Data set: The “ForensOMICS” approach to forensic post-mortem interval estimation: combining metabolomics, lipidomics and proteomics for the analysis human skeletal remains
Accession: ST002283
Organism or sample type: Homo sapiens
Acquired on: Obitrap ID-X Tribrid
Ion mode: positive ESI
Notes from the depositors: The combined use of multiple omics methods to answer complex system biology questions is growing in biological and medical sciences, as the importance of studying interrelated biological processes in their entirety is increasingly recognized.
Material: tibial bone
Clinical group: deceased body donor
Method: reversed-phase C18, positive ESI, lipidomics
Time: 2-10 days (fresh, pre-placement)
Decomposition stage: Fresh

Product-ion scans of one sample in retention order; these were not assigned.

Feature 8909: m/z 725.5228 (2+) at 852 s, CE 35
big peaks [50-100%]: 173.4614; 133.0859 | mid-size peaks [10-50%]: 177.1123; 221.1388; 341.3422; 725.5214; 385.3690 | small peaks [0-10%]: 917.5682; 850.3365; 1080.7958; 1069.4712; 207.6391; 1168.8579; 1256.8945; 199.1250; 930.2144; 205.9112; 199.9701; 161.1167; 131.0701; 279.7619; 600.2668; 324.2018; 171.4744; 298.6212; 205.1866; 242.6006; 141.5046; 142.5320; 145.8085; 136.5240; 144.0658; 137.9881; 132.9255

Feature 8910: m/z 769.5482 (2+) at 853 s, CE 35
big peaks [50-100%]: 173.4641; 133.0860 | mid-size peaks [10-50%]: 173.4544; 177.1122; 1371.5786; 1072.8380; 282.7834; 309.8699; 221.1378; 429.2992; 341.3421; 199.1252; 421.5516; 695.8442; 817.5863; 285.7185; 392.2435; 448.7444 | small peaks [0-10%]: 286.5130; 173.5070

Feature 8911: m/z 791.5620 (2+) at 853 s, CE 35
big peaks [50-100%]: 173.4584 | mid-size peaks [10-50%]: 133.0860; 177.1123; 761.6805 | small peaks [0-10%]: 442.0136; 919.0280; 1345.0195; 1323.8507; 351.3716; 636.2153; 489.6534; 367.1249; 254.4095; 165.5825; 205.9809; 139.7404; 132.1941

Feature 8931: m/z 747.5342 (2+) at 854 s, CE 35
big peaks [50-100%]: 173.4581; 147.3554 | mid-size peaks [10-50%]: 133.0859; 147.3654; 177.1122; 147.3753; 221.1386; 933.2971; 1165.8796; 1255.6560; 147.3450; 1476.7715; 1023.5369; 887.0565; 1115.7102; 351.9343; 393.3920; 270.4376; 312.7699; 185.3635; 149.4337; 250.0503; 227.5309; 147.3844; 162.0405; 207.6399; 213.0230; 134.0733; 147.3358

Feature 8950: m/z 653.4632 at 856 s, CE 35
big peaks [50-100%]: 259.1698; 89.0598; 250.9679; 221.1388; 487.0385; 92.1079; 335.1821; 513.2885; 278.1609; 468.2866; 131.9917

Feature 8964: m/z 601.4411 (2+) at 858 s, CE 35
big peaks [50-100%]: 173.4572; 133.0860; 147.3602 | mid-size peaks [10-50%]: 173.4663; 147.3701; 177.1123; 147.3507; 417.2596; 134.0896; 585.4484; 290.2598; 370.1340; 1054.8972; 596.2206; 306.2760; 147.3400; 234.2119; 150.2910; 195.0041; 285.9461; 147.3890; 147.9563; 147.1943; 147.3322; 132.2680; 117.4567; 153.6593; 147.3786; 119.8302

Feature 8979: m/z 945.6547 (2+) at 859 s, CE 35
big peaks [50-100%]: 173.4570 | mid-size peaks [10-50%]: 173.4662; 1475.6169; 311.3800; 371.9414; 203.9706; 461.6675; 229.0977; 175.7103; 162.4725; 246.9255; 161.9843; 197.0658

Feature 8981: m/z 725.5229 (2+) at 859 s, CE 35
big peaks [50-100%]: 173.4565; 133.0860; 173.4660 | mid-size peaks [10-50%]: 177.1124; 221.1389; 846.0083; 178.1154; 628.3932; 879.3707; 1024.9288; 325.9524; 197.0888; 1133.6879; 432.5970 | small peaks [0-10%]: 249.7038; 981.1790; 134.0895; 241.4323; 176.7362; 144.5845; 141.1064; 134.5789

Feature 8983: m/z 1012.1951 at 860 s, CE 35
big peaks [50-100%]: 292.1905; 491.9243; 927.5795; 339.9542; 514.3432; 634.0950; 337.3968; 251.8351; 143.1015 | mid-size peaks [10-50%]: 108.0706

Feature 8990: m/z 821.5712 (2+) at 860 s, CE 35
big peaks [50-100%]: 173.4631 | mid-size peaks [10-50%]: 549.4880; 523.4738; 577.5179; 173.4535; 551.5039 | small peaks [0-10%]: 313.0260; 245.5518; 205.3096; 151.2738; 144.8939; 141.1774

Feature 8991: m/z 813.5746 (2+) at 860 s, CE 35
big peaks [50-100%]: 184.0736; 173.4595 | mid-size peaks [10-50%]: 147.3566; 815.7047; 147.3657; 147.3465; 147.3757; 305.0660; 859.3008; 380.8409; 561.3322; 431.2723; 276.8559; 750.3683; 166.0629; 147.3377; 141.6968; 143.2345; 147.3274; 147.3102; 233.1858; 212.7064

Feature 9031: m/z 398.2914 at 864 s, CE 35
big peaks [50-100%]: 173.4574; 147.3578 | mid-size peaks [10-50%]: 173.4666; 147.3683; 147.3772; 147.3385; 147.3480; 345.6351; 89.6959; 79.2660; 304.0599; 126.4469; 79.2402; 68.7582
